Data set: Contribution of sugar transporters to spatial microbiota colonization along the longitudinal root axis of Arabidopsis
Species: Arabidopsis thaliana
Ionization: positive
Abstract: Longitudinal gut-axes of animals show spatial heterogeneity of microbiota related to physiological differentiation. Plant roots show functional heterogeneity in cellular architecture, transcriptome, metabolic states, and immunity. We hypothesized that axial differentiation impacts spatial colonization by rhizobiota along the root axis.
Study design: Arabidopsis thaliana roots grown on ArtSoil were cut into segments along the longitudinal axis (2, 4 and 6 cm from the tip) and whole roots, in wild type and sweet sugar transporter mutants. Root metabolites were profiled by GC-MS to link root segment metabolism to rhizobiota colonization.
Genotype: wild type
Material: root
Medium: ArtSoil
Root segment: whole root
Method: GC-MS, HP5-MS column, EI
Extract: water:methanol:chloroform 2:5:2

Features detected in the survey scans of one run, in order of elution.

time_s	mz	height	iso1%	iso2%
581	117.077	2.4e4	12	4
581	306.161	1.9e4	32	17
581	149.058	1.3e4	-	-
581	143.093	9.8e3	-	-
581	234.121	7.9e3	-	-
581	233.147	6.3e3	-	-
581	116.069	6.2e3	-	-
581	133.021	3.5e3	-	-
581	245.111	3.4e3	21	-
581	133.051	3.0e3	-	-
583	129.076	3.0e3	-	-
586	202.116	1.6e4	-	-
586	130.072	1.4e4	-	-
586	293.163	1.3e4	32	7
586	86.045	1.0e4	-	-
586	320.164	8.9e3	33	15
586	133.046	8.8e3	-	-
586	146.099	2.9e3	-	-
587	128.094	2.2e4	-	-
587	100.061	1.7e4	-	-
587	129.068	1.4e4	-	-
587	131.049	1.2e4	-	-
587	203.096	1.0e4	-	-
587	132.040	8.0e3	-	-
587	230.111	4.4e3	-	-
587	114.077	4.0e3	-	-
587	72.042	3.4e3	-	-
587	159.094	3.1e3	-	-
587	87.059	3.0e3	-	-
587	85.104	8.7e3	-	-
587	70.080	3.2e3	-	-
587	71.088	1.5e4	8	-
587	69.072	3.8e3	-	-
588	142.109	4.9e3	-	-
589	174.100	3.6e3	20	-
592	157.110	8.3e3	-	-
592	261.106	5.1e3	-	-
592	103.060	2.9e3	-	-
592	149.060	1.6e4	-	-
592	133.047	4.6e3	-	-
592	129.076	4.4e3	-	-
592	158.089	3.9e3	-	-
592	155.094	3.8e3	18	-
592	339.050	3.5e3	38	-
592	170.118	2.9e3	-	-
592	129.040	2.7e3	-	-
592	267.009	2.4e4	26	20
592	355.083	2.1e4	32	22
592	443.157	1.3e4	44	26
596	154.110	3.3e3	-	-
596	154.112	3.4e3	-	-
601	103.060	3.6e3	-	-
603	235.108	1.1e4	-	-
603	236.114	8.4e3	-	-
603	136.043	4.0e3	-	-
603	184.047	3.8e3	17	6
603	144.069	3.2e3	-	-
603	236.116	8.6e3	-	-
603	293.140	4.3e3	-	-
603	94.068	3.1e3	-	-
604	373.104	2.0e4	32	20
605	299.082	3.5e3	26	-
605	83.076	3.6e3	-	-
605	82.068	3.2e3	-	-
605	116.093	2.5e4	-	-
605	117.041	1.4e4	13	6
605	74.050	1.2e4	-	-
605	100.061	5.8e3	-	-
605	61.013	5.3e3	9	-
605	70.031	3.8e3	-	-
605	117.090	3.8e3	-	-
606	245.075	1.1e4	18	10
606	234.106	8.1e3	19	-
606	144.053	4.9e3	-	-
606	245.076	1.1e4	18	10
606	159.078	2.7e3	-	-
608	211.009	5.7e3	-	-
609	228.074	1.2e4	14	-
609	217.115	4.3e3	20	15
609	110.026	4.1e3	-	-
609	241.057	3.8e3	-	-
609	184.046	3.7e3	-	-
610	248.140	8.4e3	24	14
610	174.119	6.3e3	20	9
611	83.028	3.4e3	-	-
615	69.033	4.1e3	-	-
616	130.072	3.4e3	-	-
616	218.146	4.3e3	-	-
618	257.111	3.0e3	-	-
620	243.095	2.0e4	-	-
622	117.075	3.0e3	-	-
623	129.042	3.0e3	-	-
623	117.041	8.7e3	-	-
623	229.170	6.1e3	18	-
628	252.073	5.4e3	-	-
632	142.074	2.7e3	-	-
635	255.096	9.4e3	26	-
636	71.076	1.4e4	-	-
636	72.083	1.1e4	-	-
639	139.074	5.2e3	-	-
640	179.070	6.1e3	16	-
640	211.009	5.2e3	-	-
642	100.025	3.6e3	-	-
646	271.092	2.7e3	-	-
646	382.988	1.3e4	37	-
646	324.999	1.1e4	31	-
646	384.997	7.1e3	34	20
646	98.063	6.1e3	-	-
646	70.069	5.9e3	-	-
646	265.029	5.2e3	31	38
646	248.999	4.2e3	-	-
646	200.081	3.1e3	-	-
646	299.077	3.1e3	-	-
647	85.104	3.7e3	-	-
647	71.088	4.1e3	-	-
648	163.101	1.0e4	15	-
648	207.088	9.6e3	17	-
648	177.055	1.8e4	-	-
648	134.020	1.6e4	-	-
648	134.051	1.4e4	-	-
648	116.069	1.1e4	-	-
648	193.097	1.0e4	14	-
648	61.014	9.9e3	-	-
648	207.040	7.7e3	21	-
648	119.037	5.4e3	-	-
648	119.004	4.9e3	-	-
648	91.060	4.6e3	-	-
648	105.021	3.0e3	-	-
648	178.053	2.8e3	-	-
648	185.053	2.8e3	23	-
648	150.058	2.2e4	-	-
648	305.153	1.9e4	-	-
648	151.040	1.9e4	-	-
648	72.042	1.9e4	-	-
648	203.063	1.2e4	-	-
648	117.034	1.2e4	-	-
648	129.042	1.2e4	-	-
648	75.106	9.9e3	-	-
648	135.016	9.7e3	-	-
648	115.008	9.0e3	-	-
648	260.099	8.9e3	-	-
648	135.047	7.5e3	-	-
648	103.033	5.0e3	-	-
648	350.152	4.9e3	-	-
648	204.100	4.7e3	-	-
648	99.027	4.7e3	-	-
648	173.046	4.6e3	-	-
648	205.062	4.3e3	-	-
648	70.026	4.2e3	-	-
648	60.033	4.0e3	-	-
648	71.032	3.8e3	-	-
648	145.051	3.6e3	-	-
648	85.049	3.4e3	-	-
648	204.104	4.1e3	-	-
649	84.047	7.4e3	-	-
651	97.104	3.4e3	-	-
652	141.072	4.9e3	15	-
653	67.056	3.0e3	-	-
653	102.075	3.1e3	-	-
653	86.045	1.1e4	13	-
653	200.136	8.4e3	-	-
653	128.092	7.4e3	-	-
653	130.062	4.2e3	-	-
653	89.045	3.6e3	-	-
653	114.078	2.8e3	-	-
653	274.198	2.7e3	-	-
654	74.050	7.5e3	-	-
654	100.061	1.2e4	-	-
654	115.083	4.2e3	-	-
654	243.106	6.5e3	-	-
654	128.057	3.9e3	-	-
654	117.074	1.0e4	-	-
654	116.068	6.1e3	-	-
654	101.049	4.2e3	-	-
654	129.045	3.6e3	-	-
654	159.089	3.3e3	-	-
654	161.105	2.9e3	-	-
654	111.048	1.5e4	-	-
654	141.078	1.4e4	16	-
654	83.053	1.0e4	-	-
654	275.123	6.9e3	18	11
654	172.099	6.7e3	18	-
654	185.070	6.6e3	23	8
655	131.041	4.7e3	-	-
655	130.066	2.8e3	-	-
655	227.148	5.3e3	20	12
656	221.093	3.2e3	-	-
659	95.088	2.9e3	-	-
659	97.104	2.2e4	9	-
659	117.041	9.4e3	-	-
659	69.072	8.4e3	-	-
659	215.153	7.2e3	-	-
659	216.161	6.0e3	-	-
659	111.120	5.1e3	11	-
659	109.105	5.1e3	15	-
659	83.088	2.4e4	7	-
659	143.058	2.4e4	15	-
659	69.035	1.0e4	-	-
659	127.116	9.7e3	-	-
659	245.165	9.4e3	22	7
659	139.117	7.7e3	15	-
659	129.043	4.7e3	-	-
659	213.139	4.7e3	25	-
659	231.149	4.6e3	17	-
659	125.101	3.6e3	14	-
659	96.096	2.7e3	-	-
659	145.072	2.7e3	-	-
660	191.099	1.3e4	-	-
660	78.029	4.8e3	-	-
660	192.101	3.3e3	-	-
661	268.095	2.7e3	-	-
661	267.096	4.8e3	-	-
663	217.115	6.0e3	23	14
663	221.093	3.9e3	-	-
663	341.028	2.8e3	33	21
666	176.098	9.1e3	19	10
666	128.093	7.0e3	-	-
666	348.172	3.9e3	-	-
667	244.092	5.6e3	-	-
667	221.097	3.6e3	-	-
667	117.040	2.1e4	10	-
667	306.148	1.8e4	28	16
667	163.103	1.8e4	18	8
667	216.094	1.8e4	-	-
667	160.084	1.3e4	19	-
667	130.041	1.3e4	-	-
667	70.030	9.6e3	-	-
667	292.133	9.6e3	31	14
667	334.144	9.2e3	34	13
667	132.038	7.5e3	-	-
667	174.083	7.4e3	-	-
667	204.099	7.4e3	-	-
667	142.072	7.1e3	-	-
667	349.168	6.7e3	34	-
667	116.091	5.8e3	-	-
667	172.100	5.6e3	-	-
667	103.021	4.0e3	-	-
667	205.112	3.7e3	-	-
667	144.057	2.9e3	-	-
667	91.059	2.8e3	-	-
667	119.031	2.8e3	-	-
667	131.040	1.8e4	-	-
667	150.058	4.5e3	-	-
667	115.008	3.6e3	-	-
667	151.047	3.0e3	-	-
668	133.046	1.9e4	-	-
668	72.041	8.5e3	-	-
668	93.546	4.2e3	-	-
668	159.087	3.8e3	-	-
668	114.044	3.5e3	-	-
668	140.058	1.7e4	-	-
668	214.079	1.4e4	22	-
668	121.541	7.2e3	11	-
668	154.074	6.8e3	-	-
668	112.062	6.5e3	-	-
668	66.026	5.5e3	-	-
668	141.062	3.7e3	-	-
668	155.082	3.5e3	-	-
668	107.544	3.3e3	-	-
668	228.129	3.1e3	-	-
668	273.130	2.9e3	-	-
668	237.125	6.0e3	-	-
668	146.085	3.2e3	-	-
668	222.096	3.1e3	-	-
669	97.091	4.6e3	-	-
669	283.162	4.1e3	26	-
669	124.116	3.4e3	-	-
669	83.080	2.9e3	-	-
669	122.100	2.9e3	-	-
669	61.013	2.3e4	9	6
669	82.068	7.8e3	-	-
669	94.069	7.2e3	-	-
669	110.100	4.4e3	-	-
669	67.055	3.9e3	-	-
669	69.069	3.6e3	-	-
669	171.113	3.0e3	-	-
669	81.072	2.9e3	-	-
669	248.122	7.4e3	-	-
669	173.093	7.3e3	-	-
669	129.071	4.8e3	-	-
669	201.089	4.4e3	-	-
669	146.073	3.8e3	-	-
670	276.118	2.0e4	22	-
670	186.065	2.0e4	13	-
670	117.044	3.5e3	-	-
670	145.096	3.3e3	-	-
670	139.090	3.1e3	-	-
672	140.091	3.6e3	-	-
672	219.109	3.3e3	-	-
672	116.047	3.1e3	-	-
672	69.032	3.0e3	-	-
672	100.061	2.5e4	-	-
672	246.143	2.1e4	-	-
672	142.073	1.6e4	-	-
672	143.060	1.6e4	-	-
672	172.103	1.4e4	-	-
672	130.059	1.3e4	-	-
672	133.051	1.3e4	-	-
672	131.045	1.2e4	-	-
672	214.113	6.5e3	22	-
672	146.086	5.3e3	-	-
672	232.127	5.2e3	-	-
672	247.142	4.8e3	-	-
672	144.067	4.7e3	-	-
672	102.074	3.7e3	-	-
672	173.104	3.6e3	-	-
672	99.063	3.2e3	-	-
672	60.033	3.1e3	-	-
672	132.050	2.9e3	-	-
672	221.094	2.7e3	24	-
672	117.054	5.4e3	-	-
672	68.052	4.7e3	-	-
672	114.077	3.3e3	-	-
674	299.082	4.1e3	-	-
675	69.072	4.7e3	-	-
675	174.106	3.6e3	-	-
675	117.041	8.8e3	13	-
675	213.138	4.9e3	18	-
675	229.169	4.6e3	-	-
675	111.120	4.1e3	-	-
676	173.105	1.2e4	-	-
676	155.111	1.2e4	-	-
676	97.104	1.2e4	9	-
676	157.076	8.4e3	-	-
676	83.053	6.4e3	-	-
676	109.104	5.2e3	16	-
676	143.058	4.9e3	-	-
676	159.089	4.2e3	-	-
676	127.116	4.1e3	-	-
676	231.149	3.9e3	-	-
676	139.117	3.8e3	-	-
676	245.165	3.6e3	-	-
676	83.085	3.3e3	-	-
676	131.090	2.9e3	-	-
676	115.115	2.8e3	15	-
676	171.083	1.3e4	19	-
676	100.025	6.6e3	-	-
676	329.153	3.1e3	33	18
678	146.066	3.7e3	-	-
680	278.216	8.2e3	26	-
680	221.092	4.0e3	-	-
680	120.085	4.2e3	-	-
682	112.080	3.2e3	-	-
683	239.064	6.9e3	-	-
683	342.162	3.3e3	-	-
684	447.125	3.1e3	40	-
685	292.144	9.6e3	30	15
685	220.103	4.4e3	-	-
685	217.115	3.9e3	23	16
685	117.042	3.3e3	-	-
688	78.025	8.7e3	-	-
688	220.108	5.2e3	-	-
688	218.110	4.5e3	-	-
689	126.021	3.1e3	-	-
689	243.222	2.9e3	22	-
689	127.029	4.6e3	-	-
690	281.061	5.7e3	-	-
690	207.040	2.0e4	23	14
690	295.113	1.5e4	29	17
690	341.030	1.2e4	38	26
690	355.082	1.1e4	33	-
690	324.998	5.6e3	36	32
690	267.009	5.4e3	30	-
691	219.130	5.2e3	-	-
691	267.095	3.2e3	-	-
694	292.143	9.6e3	29	15
694	220.102	4.6e3	-	-
694	117.042	3.2e3	-	-
694	205.113	2.9e3	-	-
697	247.126	3.0e3	-	-
698	129.078	3.8e3	-	-
698	309.181	1.4e4	27	13
698	304.114	3.8e3	24	13
698	447.126	3.3e3	-	-
698	198.065	1.2e4	15	-
698	288.119	5.4e3	20	12
698	170.070	4.4e3	18	20
698	89.045	3.4e3	-	-
698	186.068	3.0e3	-	-
699	383.192	3.4e3	34	-
700	132.085	1.4e4	-	-
700	146.102	1.0e4	-	-
700	103.058	8.1e3	-	-
700	130.072	6.4e3	-	-
700	104.065	6.4e3	-	-
700	158.071	3.8e3	-	-
700	100.060	3.1e3	-	-
700	251.136	3.0e3	-	-
700	84.047	2.0e4	7	7
700	105.073	1.6e4	12	-
700	250.135	1.5e4	20	-
700	114.078	6.5e3	-	-
700	131.071	5.4e3	-	-
700	117.065	4.2e3	-	-
700	159.077	4.2e3	-	-
700	65.041	4.0e3	-	-
700	144.086	3.5e3	-	-
700	116.063	3.4e3	-	-
700	91.057	1.8e4	11	-
700	299.082	4.8e3	22	17
